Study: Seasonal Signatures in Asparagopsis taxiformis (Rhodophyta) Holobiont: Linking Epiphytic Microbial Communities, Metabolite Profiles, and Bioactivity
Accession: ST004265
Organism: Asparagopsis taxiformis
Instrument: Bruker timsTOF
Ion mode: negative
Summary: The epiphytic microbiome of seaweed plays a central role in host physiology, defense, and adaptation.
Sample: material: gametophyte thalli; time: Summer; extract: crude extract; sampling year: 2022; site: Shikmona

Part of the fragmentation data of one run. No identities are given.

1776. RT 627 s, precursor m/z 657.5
{[657.5, 100]; [281.2, 25]; [312.3, 24]; [126.9, 23]}

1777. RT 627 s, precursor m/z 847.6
{[847.6, 100]; [126.9, 79]; [845.6, 46]; [845.5, 38]}

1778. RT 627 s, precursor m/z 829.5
{[301.2, 100]; [249.2, 67]; [302.2, 26]; [785.7, 20]; [126.9, 16]; [537.3, 15]; [485.3, 12]; [255.2, 9]; [281.2, 8]; [250.2, 6]; [769.5, 6]; [492.3, 5]}

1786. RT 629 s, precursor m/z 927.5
{[126.9, 100]; [116.9, 10]; [927.5, 8]; [283.3, 6]; [655.4, 3]}

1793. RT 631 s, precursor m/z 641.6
{[641.6, 100]; [161.1, 26]}

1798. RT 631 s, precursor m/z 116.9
{[116.9, 100]; [100.9, 59]}

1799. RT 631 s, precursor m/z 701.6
{[641.6, 100]; [642.6, 43]; [643.6, 16]; [312.3, 3]; [699.4, 1]; [516.3, 1]; [701.4, 1]; [313.3, 1]; [456.3, 1]}

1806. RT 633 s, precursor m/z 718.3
{[312.3, 100]; [313.3, 20]; [313.3, 18]; [126.9, 16]}

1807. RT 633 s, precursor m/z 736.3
{[116.9, 100]; [282.3, 80]; [300.3, 29]; [677.5, 29]; [283.3, 25]}

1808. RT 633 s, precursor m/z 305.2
{[219.1, 100]; [289.2, 64]; [305.2, 35]; [220.1, 20]; [145.1, 18]}

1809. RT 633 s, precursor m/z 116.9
{[116.9, 100]; [100.9, 34]}

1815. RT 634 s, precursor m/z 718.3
{[312.3, 100]; [313.3, 16]; [126.9, 13]; [229.6, 9]}
